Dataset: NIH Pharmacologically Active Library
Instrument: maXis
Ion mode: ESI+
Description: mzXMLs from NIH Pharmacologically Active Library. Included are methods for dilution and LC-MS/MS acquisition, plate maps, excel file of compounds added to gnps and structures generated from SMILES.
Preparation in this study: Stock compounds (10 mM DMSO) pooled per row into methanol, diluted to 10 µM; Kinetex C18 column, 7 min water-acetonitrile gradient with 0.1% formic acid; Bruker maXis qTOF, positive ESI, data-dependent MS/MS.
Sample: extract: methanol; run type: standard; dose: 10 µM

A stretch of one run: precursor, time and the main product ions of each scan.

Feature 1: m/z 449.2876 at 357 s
m/e | abundance
449.2846 | 903
421.1348 | 419
416.2841 | 452
415.2167 | 409
405.1511 | 409
383.1663 | 419
369.1347 | 1000
359.8062 | 516
358.3541 | 398
321.1055 | 419
298.0002 | 430
295.1278 | 570
292.9844 | 495
275.1629 | 484
226.9056 | 473
217.0225 | 398
211.7998 | 559
135.1164 | 559

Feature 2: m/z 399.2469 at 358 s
m/e | abundance
383.2403 | 432
360.8413 | 631
341.2718 | 453
323.2561 | 421
314.2480 | 411
283.2679 | 442
271.1561 | 505
258.1180 | 600
251.0708 | 484
245.9470 | 558
223.9232 | 526
208.0853 | 411
200.1686 | 568
178.1173 | 484
133.0605 | 453
125.0019 | 558
116.9890 | 505
98.9840 | 1000

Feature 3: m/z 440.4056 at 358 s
m/e | abundance
440.4072 | 169
367.3343 | 69
341.3857 | 66
341.3233 | 249
340.3180 | 1000
325.8738 | 66
300.2849 | 329
284.2625 | 185
283.2604 | 869
282.9062 | 71
282.3039 | 81
239.8670 | 67
157.1754 | 77
135.0770 | 62
123.1164 | 113
110.0968 | 63
102.0898 | 164
98.0662 | 63

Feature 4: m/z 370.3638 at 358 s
m/e | abundance
370.3618 | 170
314.1739 | 64
267.0583 | 55
202.9577 | 51
202.1780 | 74
202.1249 | 52
145.0971 | 55
143.1612 | 188
142.1580 | 1000
142.0278 | 60
138.9728 | 51
133.0995 | 53
125.9331 | 58
121.1174 | 55
107.0852 | 61
101.1142 | 88
100.1118 | 177
85.0547 | 52

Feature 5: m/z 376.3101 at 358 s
m/e | abundance
369.3488 | 453
368.3867 | 342
368.3490 | 1000
341.2350 | 385
312.2883 | 410
311.2919 | 658
305.1585 | 350
283.2612 | 333
281.0512 | 342
253.1947 | 376
227.1935 | 419
202.1053 | 649
198.1322 | 325
160.1060 | 342
123.1149 | 547
109.0987 | 470
102.0896 | 829
95.0834 | 461

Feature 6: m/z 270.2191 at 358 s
m/e | abundance
270.2209 | 1000
226.1536 | 200
212.1412 | 221
193.0023 | 208
185.1180 | 425
184.1338 | 196
184.1095 | 363
181.0859 | 167
172.0990 | 213
172.0730 | 167
171.1030 | 1000
170.9131 | 167
170.0964 | 254
143.0663 | 204
104.0098 | 175
103.8576 | 171
98.9869 | 175
70.8908 | 225

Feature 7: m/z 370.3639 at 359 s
m/e | abundance
370.3638 | 131
325.3264 | 39
324.3353 | 56
322.9629 | 39
240.1338 | 36
209.1490 | 33
203.1816 | 45
202.1809 | 175
202.1165 | 30
167.0889 | 32
143.1588 | 129
142.9378 | 33
142.1578 | 1000
127.9470 | 34
101.1145 | 50
100.1104 | 372
64.9459 | 33
54.0401 | 30

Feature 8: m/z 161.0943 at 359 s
m/e | abundance
161.0948 | 127
155.0631 | 285
146.0718 | 353
145.0685 | 452
144.0537 | 186
133.0973 | 204
132.0513 | 321
131.0485 | 1000
129.0658 | 244
128.0632 | 353
127.0576 | 172
121.0807 | 276
121.0646 | 253
117.0702 | 575
116.0609 | 199
115.0520 | 195
105.0710 | 190
54.9407 | 226

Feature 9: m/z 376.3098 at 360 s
m/e | abundance
368.3495 | 714
317.0634 | 306
315.1591 | 422
312.2960 | 544
311.2914 | 864
311.1157 | 333
307.8243 | 326
303.2086 | 326
302.1887 | 299
277.1541 | 299
221.1293 | 367
202.1080 | 680
184.1256 | 361
180.9524 | 320
132.0453 | 320
123.1161 | 749
103.0882 | 326
102.0894 | 1000

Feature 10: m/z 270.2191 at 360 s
m/e | abundance
270.2173 | 448
268.2144 | 392
254.1871 | 400
225.1371 | 392
224.1348 | 328
224.0335 | 360
214.1498 | 264
212.1708 | 464
186.1187 | 360
185.1177 | 336
184.1115 | 776
171.1021 | 1000
170.0919 | 264
158.0175 | 424
157.0856 | 328
117.0687 | 352
117.0407 | 288
98.9751 | 376

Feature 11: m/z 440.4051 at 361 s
m/e | abundance
440.4081 | 326
389.8498 | 106
355.0797 | 99
343.3229 | 110
341.3286 | 434
340.3205 | 875
301.2767 | 106
285.2668 | 184
284.2648 | 484
283.2617 | 1000
280.7410 | 123
240.1414 | 104
215.1791 | 138
184.1664 | 102
127.0367 | 106
126.9268 | 143
117.8906 | 108
102.0901 | 324

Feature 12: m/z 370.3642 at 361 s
m/e | abundance
370.3614 | 219
326.3267 | 82
325.3171 | 98
313.9693 | 90
274.9516 | 92
202.1782 | 146
201.1103 | 76
173.7875 | 111
169.0965 | 76
145.0516 | 76
143.1607 | 232
142.1570 | 1000
140.0281 | 74
137.9374 | 92
128.9169 | 88
105.0741 | 82
100.1104 | 469
88.0116 | 88

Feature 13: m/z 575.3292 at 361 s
m/e | abundance
395.2801 | 143
376.7491 | 157
340.1765 | 132
335.1224 | 143
321.1425 | 152
317.1703 | 185
310.1859 | 135
303.1209 | 126
300.1620 | 337
299.1617 | 1000
289.1471 | 135
278.0860 | 141
277.1808 | 138
245.2049 | 174
179.0829 | 138
137.1321 | 149
119.9592 | 155
104.8457 | 135

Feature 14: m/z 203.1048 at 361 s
m/e | abundance
161.0942 | 1000
159.0801 | 294
155.0614 | 388
146.0731 | 835
145.0646 | 694
144.0535 | 312
143.0718 | 276
134.1072 | 323
133.0943 | 288
131.0497 | 459
129.0656 | 512
128.0589 | 553
127.0558 | 282
121.0626 | 688
117.0622 | 306
115.0509 | 606
105.0707 | 953
76.1118 | 376

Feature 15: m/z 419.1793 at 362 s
m/e | abundance
419.1781 | 1000
416.2350 | 206
369.4404 | 177
357.2318 | 141
350.2353 | 234
341.2090 | 161
317.1442 | 169
313.1761 | 161
289.8310 | 246
285.1108 | 262
282.8893 | 157
247.0406 | 141
219.1711 | 157
191.0824 | 181
171.1004 | 173
147.9859 | 190
125.0590 | 161
120.0834 | 177

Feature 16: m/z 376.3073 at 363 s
m/e | abundance
368.3490 | 316
326.3014 | 331
318.2335 | 316
311.2913 | 574
293.0898 | 346
234.1491 | 360
183.9095 | 323
166.0766 | 316
160.9886 | 346
145.0437 | 434
143.0853 | 353
133.1041 | 412
124.0394 | 427
123.1145 | 581
121.0648 | 323
103.0983 | 412
102.0883 | 1000
84.0298 | 323

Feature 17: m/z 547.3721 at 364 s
m/e | abundance
547.3748 | 1000
482.4002 | 447
422.2136 | 585
352.1638 | 468
335.9062 | 585
328.8267 | 468
306.8157 | 511
296.0756 | 511
291.7930 | 447
291.1440 | 596
290.1057 | 468
250.8721 | 532
225.0982 | 479
197.1444 | 511
186.9369 | 468
176.8869 | 532
132.0842 | 458
107.9686 | 532

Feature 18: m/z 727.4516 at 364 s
m/e | abundance
727.4567 | 1000
463.2539 | 123
429.2486 | 141
419.2170 | 132
371.1641 | 120
366.2035 | 138
356.8182 | 126
355.3234 | 129
341.3084 | 156
307.0738 | 120
271.1462 | 178
267.1656 | 138
225.1937 | 190
222.9202 | 150
216.1290 | 138
183.1033 | 147
171.0614 | 123
147.8964 | 156

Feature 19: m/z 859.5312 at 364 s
m/e | abundance
859.5360 | 1000
816.0664 | 151
693.7332 | 155
666.9971 | 151
599.2059 | 194
555.7684 | 151
519.0315 | 184
511.4549 | 141
507.0172 | 141
505.0158 | 155
501.2610 | 175
449.0178 | 248
361.0833 | 151
346.1240 | 146
316.8466 | 175
233.1087 | 194
213.1256 | 238
132.9847 | 243

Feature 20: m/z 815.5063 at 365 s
m/e | abundance
815.5069 | 1000
812.5729 | 88
718.4313 | 100
701.6347 | 84
677.7369 | 118
568.3293 | 86
559.4153 | 106
555.0786 | 115
553.7850 | 86
503.8264 | 111
490.2393 | 97
475.9863 | 113
357.7586 | 100
332.1663 | 95
277.2068 | 102
274.1071 | 97
226.9443 | 95
221.9408 | 118

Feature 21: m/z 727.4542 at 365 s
m/e | abundance
727.4562 | 1000
641.3372 | 67
617.1707 | 55
590.6515 | 56
463.3736 | 48
392.3135 | 57
392.1597 | 64
331.1514 | 65
323.2272 | 47
315.1585 | 47
303.1484 | 70
292.1534 | 49
249.8296 | 50
231.0950 | 50
228.0792 | 65
221.0610 | 62
171.0509 | 56
107.9540 | 52

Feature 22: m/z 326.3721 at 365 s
m/e | abundance
324.2694 | 331
308.2292 | 355
293.1987 | 379
290.8790 | 218
229.1114 | 266
220.8716 | 290
210.1315 | 339
204.8647 | 258
186.9368 | 476
186.2186 | 1000
174.0866 | 371
173.0665 | 468
167.0732 | 298
139.1509 | 73
137.0085 | 669
131.0886 | 347
126.0168 | 40
121.0122 | 331

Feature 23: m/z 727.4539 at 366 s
m/e | abundance
727.4595 | 1000
725.5119 | 38
673.6700 | 38
655.3667 | 37
643.3502 | 38
642.3638 | 50
589.4280 | 40
458.3059 | 46
384.1873 | 38
344.8917 | 41
276.1109 | 38
273.1390 | 42
214.1116 | 41
213.0905 | 37
200.0867 | 45
184.1097 | 43
171.0636 | 62
170.0891 | 37

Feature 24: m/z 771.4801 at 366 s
m/e | abundance
771.4842 | 1000
659.9011 | 84
551.9503 | 87
529.8703 | 74
483.4933 | 81
465.1489 | 72
435.2111 | 76
400.9109 | 74
375.2011 | 79
335.1183 | 71
315.8622 | 94
310.1856 | 74
301.3109 | 71
292.2451 | 71
221.1378 | 94
219.1642 | 76
200.0895 | 71
183.1004 | 72

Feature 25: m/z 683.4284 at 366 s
m/e | abundance
683.4335 | 1000
681.4830 | 57
646.1427 | 87
632.8798 | 76
597.3321 | 111
503.9335 | 60
450.4399 | 61
395.9922 | 71
391.2063 | 57
341.8489 | 65
315.1869 | 56
271.1492 | 57
216.0966 | 60
199.0997 | 71
169.0756 | 75
157.0729 | 61
156.0766 | 60
128.0413 | 87

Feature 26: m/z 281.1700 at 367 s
m/e | abundance
279.0823 | 365
264.1322 | 510
252.0966 | 417
221.1052 | 479
210.1257 | 635
210.0910 | 427
201.0451 | 333
196.1156 | 479
184.1177 | 458
179.1067 | 406
165.8995 | 354
156.8858 | 385
149.0222 | 1000
135.9945 | 573
134.9723 | 396
121.1041 | 458
121.0406 | 354
116.0028 | 417

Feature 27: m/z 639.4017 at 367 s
m/e | abundance
639.4053 | 1000
584.3073 | 81
581.3185 | 95
578.4044 | 75
554.3123 | 81
513.2881 | 72
419.2289 | 81
391.1925 | 73
327.2690 | 91
314.8230 | 91
247.9047 | 73
246.0997 | 72
245.1047 | 72
217.0721 | 77
215.0863 | 77
171.0642 | 81
103.0760 | 81
80.0209 | 73

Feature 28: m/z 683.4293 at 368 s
m/e | abundance
683.4348 | 1000
678.9087 | 35
639.4517 | 26
597.3231 | 60
435.2192 | 60
419.2109 | 60
405.1610 | 35
391.1830 | 29
331.1625 | 29
254.8569 | 28
246.1061 | 26
232.0869 | 43
230.1077 | 29
226.9504 | 30
208.0277 | 27
200.1020 | 36
155.0646 | 27
134.0910 | 45

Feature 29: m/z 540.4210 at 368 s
m/e | abundance
385.8904 | 152
352.9449 | 126
341.3205 | 132
340.3178 | 1000
337.1292 | 176
326.3013 | 141
319.2106 | 120
316.8076 | 132
301.1442 | 123
284.2670 | 261
283.2614 | 927
238.9552 | 129
205.0101 | 117
132.9846 | 123
128.1068 | 129
123.1138 | 246
104.0930 | 164
95.0115 | 117

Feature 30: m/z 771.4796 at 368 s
m/e | abundance
771.4756 | 1000
725.0568 | 204
634.2880 | 250
572.4651 | 204
551.2074 | 219
492.3703 | 199
491.0638 | 224
474.8711 | 194
449.2792 | 199
386.3636 | 250
303.1797 | 204
301.1367 | 250
249.1380 | 235
239.9346 | 250
228.1333 | 209
163.1144 | 245
160.1865 | 219
117.0923 | 235
